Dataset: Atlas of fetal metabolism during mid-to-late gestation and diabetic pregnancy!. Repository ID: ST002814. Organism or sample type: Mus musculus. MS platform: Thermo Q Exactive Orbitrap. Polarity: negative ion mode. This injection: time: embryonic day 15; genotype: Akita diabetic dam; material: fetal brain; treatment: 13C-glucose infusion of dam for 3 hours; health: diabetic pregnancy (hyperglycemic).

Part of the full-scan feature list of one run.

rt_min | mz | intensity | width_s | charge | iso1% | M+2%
23.13 | 163.1113 | 2.4e4 | 13 | - | - | -
23.13 | 192.0215 | 2.0e4 | 48 | - | - | -
23.19 | 182.9874 | 9.7e4 | 28 | - | - | -
23.19 | 94.9544 | 2.5e4 | 51 | - | - | -
23.19 | 335.9009 | 2.3e4 | 153 | - | - | -
23.24 | 182.9351 | 1.2e5 | 31 | - | - | -
23.24 | 94.9689 | 3.3e4 | 45 | - | - | -
23.24 | 120.0439 | 2.8e4 | 31 | - | - | -
23.31 | 184.9323 | 3.9e4 | 55 | - | - | -
23.36 | 96.9833 | 2.4e4 | 181 | - | - | -
23.42 | 336.8972 | 7.7e4 | 146 | - | - | -
23.42 | 186.9322 | 2.4e4 | 125 | - | - | -
23.49 | 182.9300 | 3.9e4 | 52 | - | - | -
23.49 | 306.0754 | 2.3e4 | 74 | - | - | -
23.49 | 200.9105 | 1.6e4 | 92 | - | - | -
23.54 | 182.9902 | 1.1e5 | 36 | - | - | -
23.54 | 184.9881 | 3.8e4 | 49 | - | - | -
23.54 | 94.9888 | 2.9e4 | 70 | - | - | -
23.54 | 166.0755 | 2.2e4 | 63 | - | - | -
23.60 | 183.0288 | 1.1e5 | 36 | - | - | -
23.60 | 182.8991 | 5.7e4 | 18 | - | - | -
23.60 | 396.0242 | 4.1e4 | 129 | - | - | -
23.60 | 185.0267 | 3.8e4 | 39 | - | - | -
23.60 | 166.1092 | 2.2e4 | 59 | - | - | -
23.60 | 184.8952 | 1.9e4 | 29 | - | - | -
23.60 | 337.8970 | 1.9e4 | 124 | - | - | -
23.60 | 94.9553 | 1.6e4 | 25 | - | - | -
23.66 | 95.0034 | 3.1e4 | 25 | - | - | -
23.66 | 166.0455 | 1.6e4 | 144 | - | - | -
23.73 | 167.0521 | 1.5e4 | 14 | - | - | -
23.79 | 184.9367 | 6.3e4 | 85 | - | - | -
23.79 | 184.9858 | 3.7e4 | 18 | - | - | -
23.79 | 109.9404 | 1.5e4 | 101 | - | - | -
23.84 | 124.0058 | 2.6e4 | 117 | - | - | -
23.91 | 182.8963 | 8.8e4 | 29 | - | - | -
23.91 | 184.8923 | 2.9e4 | 29 | - | - | -
23.91 | 398.0196 | 1.8e4 | 103 | - | - | -
23.97 | 182.9869 | 8.7e4 | 22 | - | - | -
24.02 | 139.9366 | 5.0e4 | 122 | - | - | -
24.02 | 79.9555 | 2.5e4 | 163 | - | - | -
24.09 | 185.0285 | 2.0e4 | 43 | - | - | -
24.09 | 167.0521 | 1.7e4 | 47 | - | - | -
24.09 | 95.0044 | 1.6e4 | 43 | - | - | -
24.14 | 440.8706 | 2.4e4 | 161 | 1 | 32 | -
24.14 | 94.9822 | 1.7e4 | 133 | - | - | -
24.14 | 182.9256 | 1.7e4 | 65 | - | - | -
24.14 | 166.0603 | 1.4e4 | 50 | - | - | -
24.20 | 94.9544 | 2.3e4 | 36 | - | - | -
24.26 | 379.9077 | 2.1e4 | 176 | - | - | -
24.32 | 302.9269 | 2.8e4 | 190 | - | - | -
24.44 | 182.9907 | 1.0e5 | 50 | - | - | -
24.44 | 184.9366 | 4.6e4 | 86 | - | - | -
24.44 | 380.9042 | 3.7e4 | 183 | 1 | 29 | -
24.44 | 184.9879 | 3.6e4 | 40 | - | - | -
24.44 | 94.9890 | 2.8e4 | 32 | - | - | -
24.44 | 166.0767 | 2.5e4 | 32 | - | - | -
24.44 | 77.0130 | 2.2e4 | 108 | - | - | -
24.44 | 169.0856 | 1.5e4 | 125 | - | - | -
24.44 | 182.9414 | 1.4e4 | 21 | - | - | -
24.56 | 182.9367 | 1.2e5 | 61 | - | - | -
24.62 | 183.0273 | 1.1e5 | 75 | - | - | -
24.68 | 184.9511 | 3.1e4 | 311 | - | - | -
24.68 | 182.9455 | 2.7e4 | 100 | - | - | -
24.80 | 182.8983 | 9.0e4 | 21 | - | - | -
24.80 | 94.9914 | 4.8e4 | 14 | - | - | -
24.87 | 165.9977 | 1.6e4 | 18 | - | - | -
24.92 | 166.0601 | 1.6e4 | 72 | - | - | -
25.04 | 94.9914 | 4.4e4 | 43 | - | - | -
25.04 | 402.8858 | 1.9e4 | 204 | - | - | -
25.11 | 182.9349 | 1.2e5 | 54 | - | - | -
25.11 | 184.9315 | 3.9e4 | 58 | - | - | -
25.11 | 94.9690 | 2.4e4 | 25 | - | - | -
25.17 | 182.9876 | 1.1e5 | 61 | - | - | -
25.17 | 166.0449 | 1.6e4 | 36 | - | - | -
25.22 | 182.8961 | 9.1e4 | 33 | - | - | -
25.22 | 165.9953 | 1.9e4 | 68 | - | - | -
25.29 | 167.0523 | 1.6e4 | 54 | - | - | -
25.40 | 100.9841 | 2.4e5 | 18 | - | - | -
25.40 | 185.0283 | 3.0e4 | 107 | - | - | -
25.40 | 166.1111 | 2.1e4 | 100 | - | - | -
25.52 | 182.9918 | 9.1e4 | 21 | - | - | -
25.52 | 182.9376 | 8.5e4 | 14 | - | - | -
25.58 | 184.9518 | 3.1e4 | 115 | - | - | -
25.70 | 182.9785 | 2.8e4 | 64 | - | - | -
25.70 | 77.0129 | 1.7e4 | 29 | - | - | -
25.82 | 100.9841 | 2.6e5 | 22 | - | - | -
25.82 | 167.0523 | 1.7e4 | 64 | - | - | -
25.88 | 182.8982 | 9.0e4 | 53 | - | - | -
25.88 | 182.9373 | 8.1e4 | 28 | - | - | -
25.94 | 182.9813 | 2.2e4 | 127 | - | - | -
25.94 | 166.0772 | 1.8e4 | 18 | - | - | -
25.94 | 166.0596 | 1.7e4 | 57 | - | - | -
26.00 | 183.0292 | 9.8e4 | 75 | - | - | -
26.06 | 166.0315 | 1.9e4 | 36 | - | - | -
26.12 | 182.9545 | 9.5e4 | 183 | - | - | -
26.30 | 184.9860 | 4.0e4 | 64 | - | - | -
26.30 | 184.9519 | 3.0e4 | 85 | - | - | -
26.36 | 182.9893 | 1.1e5 | 36 | - | - | -
26.36 | 182.8966 | 9.9e4 | 39 | - | - | -
26.36 | 184.8926 | 3.3e4 | 67 | - | - | -
26.36 | 94.9546 | 1.4e4 | 92 | - | - | -
26.47 | 182.9350 | 1.3e5 | 36 | - | - | -
26.47 | 166.0293 | 2.9e4 | 82 | - | - | -
26.53 | 184.9316 | 4.1e4 | 57 | - | - | -
26.53 | 167.0522 | 2.1e4 | 18 | - | - | -
26.65 | 77.0130 | 1.8e4 | 57 | - | - | -
26.71 | 182.9915 | 1.1e5 | 39 | - | - | -
26.71 | 182.9298 | 5.2e4 | 46 | - | - | -
26.71 | 184.9890 | 3.6e4 | 39 | - | - | -
26.71 | 166.0776 | 2.6e4 | 46 | - | - | -
26.88 | 182.9304 | 4.7e4 | 28 | - | - | -
26.94 | 182.9367 | 1.3e5 | 32 | - | - | -
26.94 | 182.9554 | 1.1e5 | 221 | - | - | -
26.94 | 184.9517 | 3.5e4 | 74 | - | - | -
26.94 | 166.0456 | 2.2e4 | 128 | - | - | -
27.00 | 184.9346 | 3.8e4 | 53 | - | - | -
27.18 | 185.0259 | 3.7e4 | 56 | - | - | -
27.18 | 167.0521 | 1.7e4 | 42 | - | - | -
27.24 | 185.0283 | 2.2e4 | 21 | - | - | -
27.30 | 183.0298 | 1.1e5 | 35 | - | - | -
27.30 | 166.0602 | 1.8e4 | 35 | - | - | -
27.41 | 183.0261 | 4.4e4 | 14 | - | - | -
27.41 | 79.9555 | 2.8e4 | 138 | - | - | -
27.82 | 182.9345 | 1.2e5 | 28 | - | - | -
27.82 | 166.0286 | 2.9e4 | 24 | - | - | -
